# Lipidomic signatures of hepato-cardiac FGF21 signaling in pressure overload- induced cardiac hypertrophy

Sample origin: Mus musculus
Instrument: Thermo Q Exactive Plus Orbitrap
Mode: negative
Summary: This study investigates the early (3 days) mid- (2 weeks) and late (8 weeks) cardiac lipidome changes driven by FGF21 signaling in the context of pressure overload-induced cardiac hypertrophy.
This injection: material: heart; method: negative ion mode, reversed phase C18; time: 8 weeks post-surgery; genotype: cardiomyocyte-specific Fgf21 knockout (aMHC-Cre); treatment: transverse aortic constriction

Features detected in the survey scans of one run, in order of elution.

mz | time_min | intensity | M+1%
341.8847 | 1.16 | 6.8e4 | -
624.3520 | 1.21 | 2.3e5 | 31
656.3786 | 1.21 | 9.5e4 | -
460.2840 | 1.21 | 7.5e4 | -
638.3677 | 1.21 | 6.6e4 | -
1061.6798 | 1.21 | 5.9e4 | -
859.5879 | 1.23 | 3.5e5 | 57
654.3085 | 1.23 | 3.4e5 | 40
255.2328 | 1.23 | 2.9e5 | 20
688.2616 | 1.23 | 2.5e5 | -
689.2592 | 1.23 | 2.5e5 | 45
530.3023 | 1.23 | 2.3e5 | -
480.2998 | 1.23 | 2.2e5 | -
557.3209 | 1.23 | 2.1e5 | 35
608.3186 | 1.23 | 1.4e5 | -
839.6187 | 1.23 | 1.1e5 | 71
643.2537 | 1.23 | 1.1e5 | -
450.3590 | 1.23 | 1.1e5 | -
342.8555 | 1.23 | 1.0e5 | -
532.2989 | 1.23 | 9.1e4 | -
762.6004 | 1.23 | 8.6e4 | 72
269.2123 | 1.23 | 7.9e4 | -
264.1605 | 1.23 | 6.2e4 | -
176.9970 | 1.23 | 6.0e4 | -
161.8927 | 1.24 | 3.0e5 | -
295.0012 | 1.24 | 6.5e4 | -
515.0149 | 1.24 | 6.1e4 | -
158.8918 | 1.25 | 2.7e5 | -
536.2996 | 1.25 | 1.5e5 | -
212.9973 | 1.25 | 6.4e4 | -
592.3623 | 1.28 | 9.4e4 | -
506.3253 | 1.28 | 6.6e4 | -
158.8919 | 1.29 | 2.9e5 | -
330.8574 | 1.29 | 1.7e5 | -
281.2487 | 1.29 | 1.7e5 | 19
295.2280 | 1.29 | 8.8e4 | -
178.8576 | 1.30 | 1.5e5 | -
650.3679 | 1.30 | 5.9e4 | -
562.3153 | 1.33 | 9.8e4 | 37
584.3574 | 1.33 | 9.7e4 | -
381.1961 | 1.33 | 9.6e4 | -
390.2690 | 1.33 | 9.4e4 | -
450.3593 | 1.37 | 3.6e5 | 34
524.3360 | 1.37 | 2.3e5 | 36
190.8583 | 1.37 | 9.8e4 | -
684.4105 | 1.38 | 5.8e4 | -
207.8777 | 1.39 | 1.1e5 | -
218.8772 | 1.39 | 1.1e5 | -
182.8605 | 1.39 | 1.0e5 | -
520.3047 | 1.39 | 7.2e4 | -
332.8559 | 1.40 | 1.8e5 | -
526.3516 | 1.43 | 2.5e5 | 30
161.8928 | 1.44 | 3.2e5 | -
218.8771 | 1.44 | 1.2e5 | -
176.8582 | 1.45 | 8.5e4 | -
210.8478 | 1.45 | 8.3e4 | -
302.8653 | 1.45 | 7.8e4 | -
466.2940 | 1.50 | 1.1e5 | -
218.8772 | 1.51 | 1.2e5 | -
184.8887 | 1.53 | 3.7e5 | -
161.8928 | 1.53 | 3.2e5 | -
218.8772 | 1.56 | 1.2e5 | -
176.8583 | 1.56 | 7.2e4 | -
708.4101 | 1.56 | 7.0e4 | -
330.8575 | 1.57 | 2.9e5 | -
198.9034 | 1.57 | 2.9e5 | -
335.8566 | 1.57 | 2.3e5 | -
171.8842 | 1.57 | 1.6e5 | -
178.8577 | 1.57 | 1.5e5 | -
210.8478 | 1.57 | 8.3e4 | -
205.8769 | 1.57 | 8.1e4 | -
228.8533 | 1.57 | 6.7e4 | -
219.8322 | 1.57 | 5.8e4 | -
242.8233 | 1.63 | 3.5e5 | -
333.8566 | 1.63 | 3.5e5 | -
184.8887 | 1.63 | 3.4e5 | -
217.8776 | 1.63 | 2.7e5 | -
620.3573 | 1.63 | 7.7e4 | -
192.8554 | 1.63 | 6.2e4 | -
334.8556 | 1.64 | 3.3e5 | -
201.8790 | 1.64 | 7.8e4 | -
652.3837 | 1.67 | 2.1e5 | 38
377.1433 | 1.67 | 7.9e4 | -
717.2914 | 1.69 | 2.3e5 | 38
671.2857 | 1.69 | 8.7e4 | -
839.6196 | 1.69 | 7.4e4 | 62
859.5881 | 1.70 | 3.0e5 | 53
682.3398 | 1.70 | 2.7e5 | 36
716.2933 | 1.70 | 2.2e5 | -
558.3334 | 1.70 | 1.6e5 | 26
585.3524 | 1.70 | 1.4e5 | 41
508.3307 | 1.70 | 1.3e5 | -
283.2643 | 1.70 | 1.0e5 | -
636.3500 | 1.70 | 9.8e4 | 37
762.6007 | 1.70 | 6.1e4 | 36
666.3997 | 1.72 | 6.5e4 | -
161.8928 | 1.76 | 3.1e5 | -
564.3312 | 1.77 | 2.4e5 | 29
594.3782 | 1.77 | 1.5e5 | 33
198.8635 | 1.80 | 2.7e5 | -
427.1585 | 1.80 | 1.9e5 | 24
327.2335 | 1.80 | 1.8e5 | 19
505.1131 | 1.80 | 7.7e4 | -
184.8887 | 1.81 | 3.2e5 | -
330.8575 | 1.81 | 3.0e5 | -
443.1535 | 1.81 | 1.5e5 | -
502.1141 | 1.81 | 5.8e4 | -
210.8478 | 1.82 | 8.3e4 | -
218.8772 | 1.87 | 1.4e5 | -
178.8577 | 1.89 | 1.7e5 | -
176.8582 | 1.89 | 7.6e4 | -
415.0214 | 1.90 | 6.8e4 | -
150.8883 | 1.92 | 3.6e5 | -
504.1507 | 1.92 | 3.2e5 | -
161.8928 | 1.92 | 3.0e5 | -
501.1515 | 1.92 | 2.9e5 | -
505.1489 | 1.92 | 2.8e5 | -
506.1505 | 1.92 | 2.7e5 | -
202.8563 | 1.92 | 2.1e5 | -
667.5329 | 1.92 | 2.1e5 | -
445.1904 | 1.92 | 2.0e5 | -
503.1497 | 1.92 | 1.5e5 | -
152.8853 | 1.92 | 1.5e5 | -
429.1952 | 1.92 | 1.4e5 | -
244.9035 | 1.92 | 1.2e5 | -
177.9074 | 1.92 | 1.2e5 | -
473.2828 | 1.92 | 1.0e5 | -
243.9089 | 1.92 | 8.0e4 | -
323.0136 | 1.92 | 7.2e4 | -
158.8893 | 1.92 | 7.2e4 | -
210.8478 | 1.94 | 1.0e5 | -
206.8500 | 1.94 | 9.9e4 | -
478.3903 | 1.94 | 8.6e4 | -
214.8507 | 1.94 | 8.0e4 | -
273.0168 | 1.94 | 7.7e4 | -
196.8780 | 1.94 | 5.8e4 | -
264.9907 | 1.94 | 5.7e4 | -
234.9996 | 1.95 | 5.9e4 | -
311.1640 | 1.96 | 7.4e4 | -
403.1586 | 1.97 | 1.7e5 | -
419.1538 | 1.97 | 1.4e5 | -
303.2333 | 1.97 | 1.2e5 | -
548.3364 | 1.97 | 6.1e4 | -
245.0040 | 1.97 | 5.9e4 | -
554.3830 | 2.03 | 7.5e4 | -
178.8576 | 2.07 | 1.4e5 | -
218.8772 | 2.08 | 1.1e5 | -
210.8478 | 2.08 | 7.7e4 | -
395.1535 | 2.11 | 2.7e5 | -
178.8576 | 2.11 | 1.4e5 | -
457.1131 | 2.11 | 1.2e5 | -
455.1126 | 2.11 | 1.1e5 | -
454.1140 | 2.11 | 9.7e4 | -
611.0707 | 2.11 | 8.8e4 | -
451.1147 | 2.11 | 8.2e4 | -
456.1145 | 2.11 | 7.0e4 | -
453.1130 | 2.11 | 6.1e4 | -
584.0519 | 2.11 | 5.8e4 | 47
212.9973 | 2.11 | 5.8e4 | -
161.8928 | 2.19 | 3.3e5 | -
176.8583 | 2.19 | 9.9e4 | -
210.8477 | 2.26 | 7.7e4 | -
158.0810 | 2.29 | 2.7e5 | -
521.1656 | 2.31 | 6.8e4 | -
176.8583 | 2.35 | 6.9e4 | -
218.8772 | 2.37 | 1.2e5 | -
244.9035 | 2.37 | 7.1e4 | -
396.2183 | 2.40 | 7.8e4 | -
158.8848 | 2.41 | 2.1e5 | -
210.8477 | 2.41 | 6.2e4 | -
330.8575 | 2.47 | 2.9e5 | 13
178.8577 | 2.47 | 1.6e5 | -
180.9723 | 2.47 | 1.1e5 | -
245.8158 | 2.47 | 8.7e4 | -
161.8928 | 2.49 | 3.1e5 | -
189.8880 | 2.49 | 2.7e5 | -
176.8582 | 2.54 | 6.6e4 | -
218.8772 | 2.55 | 1.3e5 | -
161.8928 | 2.60 | 2.9e5 | -
441.2035 | 2.64 | 2.7e5 | 29
374.1725 | 2.68 | 3.3e5 | -
436.1323 | 2.68 | 1.1e5 | -
430.1337 | 2.68 | 9.3e4 | -
433.1325 | 2.68 | 8.6e4 | -
359.8459 | 2.69 | 1.0e5 | -
434.1312 | 2.69 | 8.7e4 | -
210.8478 | 2.69 | 8.0e4 | -
431.1122 | 2.69 | 7.3e4 | -
212.9970 | 2.69 | 6.3e4 | -
358.8483 | 2.69 | 6.1e4 | -
230.9880 | 2.69 | 6.1e4 | -
587.0711 | 2.69 | 5.9e4 | -
371.1536 | 2.70 | 2.9e5 | 13
433.1132 | 2.70 | 1.3e5 | -
430.1138 | 2.70 | 8.6e4 | -
427.1147 | 2.70 | 7.1e4 | -
245.0040 | 2.72 | 5.9e4 | -
306.8681 | 2.73 | 6.5e4 | -
176.8583 | 2.77 | 7.9e4 | -
228.8533 | 2.77 | 7.8e4 | -
469.0295 | 2.77 | 5.9e4 | -
161.8928 | 2.80 | 3.6e5 | -
202.8563 | 2.80 | 3.4e5 | -
184.8629 | 2.80 | 3.1e5 | -
240.9111 | 2.80 | 3.1e5 | -
274.8959 | 2.80 | 3.1e5 | -
171.8842 | 2.80 | 3.0e5 | -
161.9123 | 2.80 | 2.9e5 | -
183.9161 | 2.80 | 2.9e5 | -
745.6108 | 2.80 | 2.8e5 | 50
265.1480 | 2.80 | 2.7e5 | -
573.1468 | 2.80 | 2.6e5 | -
259.9009 | 2.80 | 2.5e5 | -
177.9074 | 2.80 | 2.4e5 | -
197.8513 | 2.80 | 2.3e5 | -
340.2036 | 2.80 | 2.1e5 | -
164.8879 | 2.80 | 1.9e5 | -
227.9065 | 2.80 | 1.8e5 | -
557.1516 | 2.80 | 1.8e5 | -
859.5880 | 2.80 | 1.8e5 | -
156.9798 | 2.80 | 1.7e5 | -
190.8583 | 2.80 | 1.7e5 | -
195.8543 | 2.80 | 1.6e5 | -
197.8557 | 2.80 | 1.6e5 | -
341.8846 | 2.80 | 1.6e5 | -
311.1638 | 2.80 | 1.6e5 | 25
217.8533 | 2.80 | 1.6e5 | -
151.8884 | 2.80 | 1.5e5 | -
762.6008 | 2.80 | 1.4e5 | -
162.8872 | 2.80 | 1.4e5 | -
192.8554 | 2.80 | 1.3e5 | -
161.8882 | 2.80 | 1.2e5 | -
202.8583 | 2.80 | 1.2e5 | -
170.8321 | 2.80 | 1.0e5 | -
256.9062 | 2.80 | 9.6e4 | -
182.9183 | 2.80 | 9.3e4 | -
209.8220 | 2.80 | 9.2e4 | -
341.8577 | 2.80 | 9.1e4 | -
314.8658 | 2.80 | 8.6e4 | -
275.8958 | 2.80 | 8.0e4 | -
196.8780 | 2.80 | 7.9e4 | -
160.8876 | 2.80 | 7.9e4 | -
279.1637 | 2.80 | 7.7e4 | -
293.1797 | 2.80 | 7.7e4 | -
166.8899 | 2.80 | 7.5e4 | -
185.8630 | 2.80 | 7.5e4 | -
163.8884 | 2.80 | 7.2e4 | -
218.8515 | 2.80 | 7.1e4 | -
309.1746 | 2.80 | 6.8e4 | -
238.9320 | 2.80 | 6.8e4 | -
337.0296 | 2.80 | 6.7e4 | -
305.0231 | 2.80 | 6.7e4 | -
324.8946 | 2.80 | 6.2e4 | -
333.0184 | 2.80 | 6.1e4 | -
551.0336 | 2.80 | 5.8e4 | -
158.0810 | 2.83 | 3.4e5 | -
210.8478 | 2.83 | 9.8e4 | -
156.8969 | 2.83 | 7.0e4 | -
212.9972 | 2.83 | 6.4e4 | -
161.8928 | 2.90 | 3.2e5 | -
210.8478 | 2.96 | 9.0e4 | -
176.8581 | 2.98 | 6.5e4 | -
492.3463 | 3.02 | 1.8e5 | 43
176.8582 | 3.06 | 6.5e4 | -
839.4876 | 3.11 | 2.7e5 | 55
178.8576 | 3.16 | 1.5e5 | -
176.8580 | 3.16 | 6.9e4 | -
815.4877 | 3.18 | 2.4e5 | 49
511.2770 | 3.20 | 1.2e5 | -
161.8928 | 3.22 | 3.2e5 | -
247.8921 | 3.23 | 1.7e5 | -
366.8072 | 3.23 | 7.2e4 | -
206.9719 | 3.25 | 1.1e5 | -
176.8581 | 3.25 | 7.0e4 | -
178.8576 | 3.26 | 1.5e5 | -
210.8479 | 3.28 | 8.9e4 | -
173.8812 | 3.29 | 1.1e5 | -
222.8736 | 3.29 | 8.1e4 | -
425.3068 | 3.29 | 8.0e4 | -
866.5560 | 3.30 | 8.6e4 | 59
178.9767 | 3.30 | 7.9e4 | -
864.5403 | 3.31 | 9.6e4 | 44
246.8948 | 3.32 | 6.2e4 | -
219.8747 | 3.33 | 1.8e5 | -
882.5514 | 3.33 | 8.3e4 | 54
791.4878 | 3.35 | 3.1e5 | 42
178.8576 | 3.36 | 1.7e5 | -
176.8582 | 3.36 | 8.1e4 | -
624.4250 | 3.39 | 2.1e5 | 40
650.4409 | 3.39 | 8.3e4 | -
178.8577 | 3.42 | 1.5e5 | -
767.4875 | 3.43 | 3.1e5 | 49
218.8773 | 3.43 | 1.3e5 | -
746.6144 | 3.43 | 1.2e5 | 31
778.5038 | 3.43 | 6.2e4 | 52
180.8549 | 3.45 | 6.1e4 | -
794.4985 | 3.45 | 6.0e4 | -
776.4880 | 3.46 | 8.4e4 | -
176.8583 | 3.47 | 6.8e4 | -
210.8478 | 3.51 | 9.0e4 | -
218.8772 | 3.56 | 1.4e5 | -
176.8582 | 3.61 | 6.9e4 | -
244.8290 | 3.61 | 6.4e4 | -
399.1848 | 3.63 | 3.6e5 | 19
859.5883 | 3.63 | 2.4e5 | 58
461.1447 | 3.63 | 2.2e5 | -
455.1460 | 3.63 | 1.4e5 | -
459.1438 | 3.63 | 1.4e5 | -
458.1452 | 3.63 | 1.1e5 | -
460.1457 | 3.63 | 1.0e5 | -
463.1467 | 3.63 | 7.8e4 | -
457.1443 | 3.63 | 7.7e4 | -
465.1754 | 3.63 | 6.8e4 | -
279.0063 | 3.63 | 6.4e4 | -
335.8566 | 3.64 | 2.6e5 | -
236.8414 | 3.64 | 1.0e5 | -
762.6008 | 3.64 | 8.8e4 | -
511.2771 | 3.64 | 7.3e4 | -
855.5036 | 3.65 | 1.1e5 | 48
793.5034 | 3.65 | 8.3e4 | -
839.6196 | 3.65 | 7.5e4 | -
871.5339 | 3.67 | 6.6e4 | -
822.5304 | 3.68 | 5.9e4 | -
178.8577 | 3.70 | 1.7e5 | -
870.5302 | 3.70 | 1.0e5 | -
218.8772 | 3.73 | 1.5e5 | -
203.8773 | 3.73 | 7.7e4 | -
161.8928 | 3.78 | 3.3e5 | -
210.8479 | 3.78 | 1.0e5 | -
743.4880 | 3.78 | 6.4e4 | -
174.8598 | 3.79 | 1.6e5 | -
301.8663 | 3.79 | 8.9e4 | -
180.8584 | 3.80 | 2.4e5 | -
176.8583 | 3.83 | 7.1e4 | -
164.8943 | 3.84 | 3.6e5 | -
782.4775 | 3.84 | 1.3e5 | 38
204.8781 | 3.84 | 1.2e5 | -
867.5191 | 3.86 | 2.4e5 | 50
218.8772 | 3.86 | 1.4e5 | -
843.5190 | 3.87 | 1.6e5 | 58
161.8928 | 3.88 | 3.7e5 | -
854.4985 | 3.88 | 8.9e4 | 58
210.8478 | 3.88 | 8.6e4 | -
176.8581 | 3.88 | 7.1e4 | -
819.5192 | 3.89 | 3.8e5 | 48
338.8580 | 3.91 | 2.8e5 | -
337.8560 | 3.91 | 7.8e4 | -
241.8252 | 3.93 | 9.3e4 | -
767.4874 | 3.93 | 7.8e4 | -
325.1809 | 3.94 | 1.3e5 | -
201.8790 | 3.94 | 1.2e5 | -
298.8673 | 3.94 | 8.0e4 | -
880.5144 | 3.95 | 1.7e5 | 64
230.9312 | 3.98 | 7.8e4 | -
245.9033 | 3.98 | 6.6e4 | -
176.8583 | 3.98 | 6.6e4 | -
210.8478 | 4.00 | 8.8e4 | -
206.8783 | 4.01 | 8.2e4 | -
896.5460 | 4.02 | 3.8e5 | 57
846.5298 | 4.02 | 2.3e5 | 52
158.8848 | 4.05 | 3.0e5 | -
822.5302 | 4.06 | 1.2e5 | 58
161.8928 | 4.10 | 3.6e5 | -
207.8777 | 4.10 | 1.8e5 | -
304.8660 | 4.10 | 1.3e5 | -
179.8590 | 4.10 | 1.3e5 | -
176.8582 | 4.10 | 1.0e5 | -
830.4987 | 4.10 | 1.0e5 | 72
330.8575 | 4.11 | 3.5e5 | -
212.8486 | 4.11 | 1.5e5 | -
224.8706 | 4.11 | 6.9e4 | -
179.8560 | 4.11 | 6.4e4 | -
339.7881 | 4.11 | 6.0e4 | -
881.5194 | 4.13 | 3.1e5 | 53
855.5036 | 4.13 | 1.3e5 | 45
894.5884 | 4.13 | 6.2e4 | -
869.5347 | 4.14 | 1.2e5 | -
182.8605 | 4.14 | 1.0e5 | -
910.5829 | 4.14 | 6.0e4 | 51
177.8589 | 4.16 | 1.7e5 | -
247.8237 | 4.16 | 1.2e5 | -
793.5036 | 4.16 | 7.6e4 | -
817.5035 | 4.17 | 9.2e4 | -
242.8164 | 4.20 | 6.0e4 | -
245.0039 | 4.20 | 6.0e4 | -
158.0810 | 4.21 | 3.5e5 | -
795.5191 | 4.21 | 1.9e5 | 52
808.4931 | 4.23 | 3.8e5 | 50
302.8652 | 4.23 | 9.5e4 | -
176.8583 | 4.23 | 8.2e4 | -
821.5907 | 4.23 | 8.1e4 | -
205.8770 | 4.24 | 1.2e5 | -
717.4723 | 4.24 | 8.1e4 | -
349.8170 | 4.25 | 8.2e4 | -
209.8798 | 4.27 | 7.9e4 | -
356.9994 | 4.28 | 6.1e4 | -
822.5299 | 4.30 | 1.9e5 | -
218.8772 | 4.33 | 1.4e5 | -
806.5357 | 4.33 | 9.9e4 | 42
804.5194 | 4.34 | 1.1e5 | 60
